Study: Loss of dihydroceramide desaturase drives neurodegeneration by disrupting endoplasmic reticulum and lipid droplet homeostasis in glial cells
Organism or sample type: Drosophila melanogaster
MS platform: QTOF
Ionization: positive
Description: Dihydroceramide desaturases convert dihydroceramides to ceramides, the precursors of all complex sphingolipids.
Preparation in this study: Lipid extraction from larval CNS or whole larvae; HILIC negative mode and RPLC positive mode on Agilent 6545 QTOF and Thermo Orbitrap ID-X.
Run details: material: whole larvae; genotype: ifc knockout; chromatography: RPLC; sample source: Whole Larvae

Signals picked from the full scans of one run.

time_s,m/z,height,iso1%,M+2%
1061,1109.702,1.8e3,74,-
1061,565.482,4.2e3,41,-
1061,638.573,3.3e3,43,-
1061,667.636,3.1e3,-,-
1061,1151.939,3.1e3,87,34
1061,420.322,1.4e3,-,-
1062,603.535,9.4e3,41,10
1062,831.658,8.8e3,56,18
1062,1510.081,5.7e3,107,49
1062,624.555,2.0e3,-,-
1062,1510.583,1.7e3,71,-
1062,1521.070,1.4e3,136,-
1062,1488.099,6.8e3,105,54
1062,802.612,2.6e3,52,32
1062,1532.565,2.2e3,174,-
1063,1532.063,3.3e3,113,52
1063,609.520,3.3e3,-,-
1063,804.491,2.7e3,-,-
1063,828.506,2.0e3,55,-
1063,1554.045,1.7e3,-,-
1063,625.581,1.7e3,-,-
1063,812.534,1.6e3,70,45
1063,817.640,1.7e3,-,-
1064,816.576,1.9e3,63,-
1064,939.821,6.4e3,65,27
1064,765.554,3.4e3,-,-
1064,1555.047,2.0e3,-,-
1064,610.525,1.5e3,-,-
1064,805.496,1.4e3,53,-
1065,856.505,3.4e3,53,-
1065,397.380,2.1e3,-,-
1065,850.488,2.0e3,-,-
1065,924.491,1.8e3,48,-
1065,846.477,1.4e3,-,-
1065,768.594,6.0e3,47,-
1065,152.107,1.4e3,-,-
1066,873.494,1.9e3,53,-
1066,983.860,1.9e3,72,-
1066,285.243,1.5e3,-,-
1066,961.804,6.2e3,57,20
1066,997.875,1.9e3,75,47
1066,977.778,1.7e3,61,-
1068,549.445,2.0e3,43,-
1069,506.420,1.5e3,53,-
1069,110.009,1.5e3,-,-
1070,998.288,2.3e3,85,91
1071,800.616,7.5e3,53,-
1071,578.432,1.6e3,-,-
1072,728.560,3.7e3,44,40
1073,593.424,1.8e3,-,-
1074,337.274,1.4e3,-,-
1076,573.490,2.2e3,43,-
1076,94.040,1.6e3,-,-
1076,692.616,1.8e3,62,-
1076,610.531,2.5e3,-,-
1076,632.458,1.5e3,-,-
1077,109.075,1.4e3,-,-
1078,804.576,1.5e3,-,-
1079,713.557,2.3e3,53,-
1079,691.575,6.6e3,43,13
1079,735.539,1.5e3,-,-
1080,160.180,1.7e3,-,-
1082,568.566,3.5e3,-,-
1084,84.960,4.5e3,-,-
1085,164.923,1.6e3,-,-
1086,569.570,1.7e3,-,-
1087,123.089,2.0e3,-,-
1087,591.439,1.8e3,-,-
1087,575.466,2.7e3,-,-
1087,754.536,1.9e3,-,-
1088,578.660,2.5e3,38,-
1088,732.553,7.0e3,47,13
1088,752.600,3.4e3,-,-
1089,266.244,2.4e3,-,-
1090,753.604,2.1e3,-,-
1091,730.618,1.5e3,-,-
1091,627.640,3.2e3,53,-
1091,579.493,2.9e3,-,-
1091,584.572,2.2e3,50,-
1092,641.656,5.0e3,44,-
1092,595.588,2.0e3,-,-
1092,599.592,1.4e3,-,-
1092,624.640,6.9e3,46,14
1093,593.418,8.9e3,36,16
1093,578.490,7.2e3,-,-
1093,559.517,5.0e3,42,-
1093,656.582,2.7e3,-,-
1093,538.538,4.3e3,26,-
1093,655.469,3.0e3,48,-
1093,598.588,2.0e3,-,-
1093,642.566,2.0e3,45,-
1093,490.425,1.9e3,-,-
1094,220.935,1.9e3,-,-
1094,639.496,4.7e3,48,-
1095,634.540,2.6e3,-,-
1096,122.054,1.5e3,-,-
1097,810.598,6.0e3,49,15
1100,668.584,1.6e3,-,-
1100,682.598,2.7e3,51,-
1101,814.632,4.0e3,-,-
